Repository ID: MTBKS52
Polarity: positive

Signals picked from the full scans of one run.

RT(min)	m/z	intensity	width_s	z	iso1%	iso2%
16.79	645.635	1.0e1	3	-	-	-
16.80	667.657	1.3e1	3	-	-	-
16.80	136.025	1.3e1	8	-	-	-
16.80	535.502	1.2e1	4	-	-	-
16.81	587.507	2.1e1	5	-	-	-
16.81	359.241	1.7e1	4	-	-	-
16.82	582.602	3.5e1	4	-	-	-
16.82	568.576	2.6e1	6	-	-	-
16.82	581.576	2.1e1	4	-	-	-
16.82	149.929	1.4e1	5	-	-	-
16.82	543.438	1.1e1	5	-	-	-
16.83	618.604	2.7e1	4	-	-	-
16.83	571.477	1.2e1	4	-	-	-
16.83	564.194	1.2e1	3	-	-	-
16.83	717.642	5.2e0	3	-	-	-
16.84	146.984	3.5e1	8	-	-	-
16.84	550.537	2.7e1	2	-	-	-
16.84	662.662	2.4e1	3	-	-	-
16.84	630.597	2.2e1	4	-	-	-
16.84	406.325	1.8e1	7	-	-	-
16.84	627.539	1.4e1	4	-	-	-
16.84	147.929	1.3e1	3	-	-	-
16.85	591.561	1.7e1	4	-	-	-
16.85	670.625	1.3e1	8	-	-	-
16.85	547.502	1.1e1	5	-	-	-
16.85	620.598	3.8e1	5	-	-	-
16.85	554.568	2.3e1	4	-	-	-
16.85	624.629	2.2e1	8	-	-	-
16.85	616.570	2.1e1	11	-	-	-
16.86	622.629	3.0e1	6	-	-	-
16.86	129.989	1.9e1	12	-	-	-
16.86	483.469	6.7e0	4	-	-	-
16.87	608.613	3.5e1	7	-	-	-
16.87	538.523	2.9e1	4	-	-	-
16.87	217.102	2.1e1	10	-	-	-
16.87	399.306	2.0e1	5	-	-	-
16.87	565.550	1.6e1	3	-	-	-
16.87	521.466	9.1e0	3	-	-	-
16.88	184.988	1.0e1	5	-	-	-
16.88	681.616	8.1e0	4	-	-	-
16.89	534.501	1.9e1	10	-	-	-
16.89	512.514	1.5e1	4	-	-	-
16.89	170.097	1.5e1	3	-	-	-
16.89	927.237	7.1e0	4	-	-	-
16.90	540.532	1.9e1	5	-	-	-
16.90	492.432	1.2e1	2	-	-	-
16.90	582.593	3.5e1	6	-	-	-
16.90	393.294	3.2e1	4	-	-	-
16.90	590.559	3.1e1	5	-	-	-
16.90	606.598	2.7e1	4	-	-	-
16.90	554.554	2.4e1	3	-	-	-
16.90	524.517	2.1e1	7	-	-	-
16.90	603.544	1.7e1	5	-	-	-
16.90	136.021	1.0e1	7	-	-	-
16.90	158.957	8.1e0	2	-	-	-
16.91	634.624	3.7e1	13	-	-	-
16.91	273.168	3.2e1	6	-	-	-
16.91	536.499	1.9e1	7	-	-	-
16.91	609.620	1.9e1	5	-	-	-
16.92	678.663	2.0e1	5	-	-	-
16.92	102.088	1.8e1	4	-	-	-
16.92	581.583	1.7e1	4	-	-	-
16.92	599.523	1.6e1	3	-	-	-
16.92	112.087	1.6e1	11	-	-	-
16.92	265.960	1.6e1	10	-	-	-
16.92	229.143	1.4e1	9	-	-	-
16.92	575.400	1.2e1	4	-	-	-
16.93	550.524	3.2e1	7	-	-	-
16.93	636.636	3.0e1	5	-	-	-
16.93	520.491	1.6e1	7	-	-	-
16.93	667.647	1.4e1	4	-	-	-
16.94	566.561	3.2e1	13	-	-	-
16.94	531.403	3.0e1	4	-	-	-
16.94	564.546	2.6e1	6	-	-	-
16.94	522.498	2.2e1	7	-	-	-
16.94	560.518	2.2e1	8	-	-	-
16.94	721.551	1.8e1	5	-	-	-
16.94	686.654	1.7e1	5	-	-	-
16.94	143.960	1.1e1	9	-	-	-
16.95	552.547	3.4e1	12	-	-	-
16.95	102.130	3.1e1	4	-	-	-
16.95	604.564	2.7e1	8	-	-	-
16.95	103.959	2.1e1	6	-	-	-
16.95	660.628	1.6e1	2	-	-	-
16.95	259.153	1.3e1	4	-	-	-
16.95	257.137	1.0e1	3	-	-	-
16.95	482.843	6.1e0	4	-	-	-
16.96	574.522	2.3e1	5	-	-	-
16.96	605.559	2.2e1	5	-	-	-
16.96	555.566	1.2e1	6	-	-	-
16.96	549.512	1.7e1	4	-	-	-
16.96	136.028	1.3e1	4	-	-	-
16.97	602.554	2.5e1	6	-	-	-
16.97	591.563	1.8e1	4	-	-	-
16.97	573.497	1.8e1	6	-	-	-
16.97	688.658	1.3e1	4	-	-	-
16.97	149.935	8.1e0	5	-	-	-
16.98	211.174	4.1e1	3	-	-	-
16.98	535.494	1.2e1	4	-	-	-
16.98	139.991	9.1e0	5	-	-	-
